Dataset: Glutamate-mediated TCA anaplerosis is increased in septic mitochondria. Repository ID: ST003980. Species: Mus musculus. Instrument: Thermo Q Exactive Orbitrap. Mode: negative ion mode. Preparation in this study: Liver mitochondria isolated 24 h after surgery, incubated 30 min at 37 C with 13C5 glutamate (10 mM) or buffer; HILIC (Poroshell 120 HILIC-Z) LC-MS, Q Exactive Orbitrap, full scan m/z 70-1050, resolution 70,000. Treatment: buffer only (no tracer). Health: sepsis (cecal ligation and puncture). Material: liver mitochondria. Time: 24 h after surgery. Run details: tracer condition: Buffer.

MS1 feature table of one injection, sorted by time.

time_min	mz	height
33.08	346.288	3.3e5
33.09	446.360	3.1e5
33.09	473.402	2.0e5
33.11	814.558	4.1e5
33.11	554.529	1.9e5
33.11	469.403	2.2e5
33.13	631.474	3.4e5
33.14	461.292	3.8e5
33.14	790.560	2.5e5
33.15	749.593	2.2e6
33.15	306.244	5.4e5
33.15	396.219	4.1e5
33.15	705.510	2.7e5
33.15	893.152	2.3e5
33.15	413.376	2.3e5
33.16	650.527	6.9e5
33.16	304.227	6.2e5
33.16	1005.792	4.2e5
33.16	259.238	2.6e5
33.16	942.654	1.9e5
33.17	87.045	4.4e6
33.17	635.509	2.5e6
33.17	259.244	8.2e5
33.17	339.210	7.4e5
33.17	388.212	7.2e5
33.17	304.228	6.9e5
33.17	304.246	5.3e5
33.17	401.232	2.4e5
33.17	724.518	2.3e5
33.17	485.326	1.9e5
33.18	629.456	4.4e6
33.18	75.810	8.5e5
33.18	711.458	2.7e5
33.18	312.300	2.7e5
33.18	361.192	2.5e5
33.18	707.547	2.5e5
33.18	285.223	2.5e5
33.18	75.935	2.0e5
33.18	826.593	1.8e5
33.19	649.524	1.3e6
33.19	653.406	4.5e5
33.19	720.497	4.3e5
33.19	371.221	4.1e5
33.19	822.563	2.9e5
33.19	681.510	2.2e5
33.19	941.652	1.9e5
33.20	357.206	2.8e5
33.21	303.245	1.9e6
33.21	303.250	4.0e5
33.21	751.600	3.2e5
33.21	610.484	3.0e5
33.21	742.539	2.9e5
33.22	657.511	8.1e5
33.22	467.241	5.7e5
33.22	437.293	2.0e5
33.22	654.410	2.0e5
33.23	413.292	1.2e6
33.23	311.297	1.2e6
33.23	214.072	9.5e5
33.23	439.323	2.7e5
33.23	389.248	1.9e5
33.23	708.497	1.9e5
33.25	867.592	3.2e5
33.25	751.599	2.3e5
33.25	319.229	2.2e5
33.25	789.611	2.0e5
33.25	863.597	2.0e5
33.26	112.052	3.6e5
33.26	748.528	3.1e5
33.26	351.234	1.9e5
33.27	403.266	2.4e5
33.28	72.717	2.9e5
33.28	396.350	2.0e5
33.29	605.456	2.2e6
33.29	633.511	4.7e5
33.29	741.526	1.9e5
33.30	279.225	4.4e6
33.30	279.223	1.8e6
33.31	438.361	2.8e5
33.31	802.595	1.8e5
33.32	280.245	7.3e5
33.32	1036.786	6.2e5
33.32	694.482	4.6e5
33.32	746.512	2.5e5
33.32	325.239	2.4e5
33.32	739.511	2.3e5
33.32	280.599	1.8e5
33.32	277.879	1.8e5
33.32	339.255	1.8e5
33.32	362.240	1.9e6
33.32	315.210	6.4e5
33.32	981.793	6.1e5
33.32	280.227	3.6e5
33.32	563.507	2.0e5
33.32	804.573	1.8e5
33.33	611.509	2.6e6
33.33	103.040	1.7e6
33.33	280.229	9.8e5
33.33	364.211	7.0e5
33.33	347.221	5.2e5
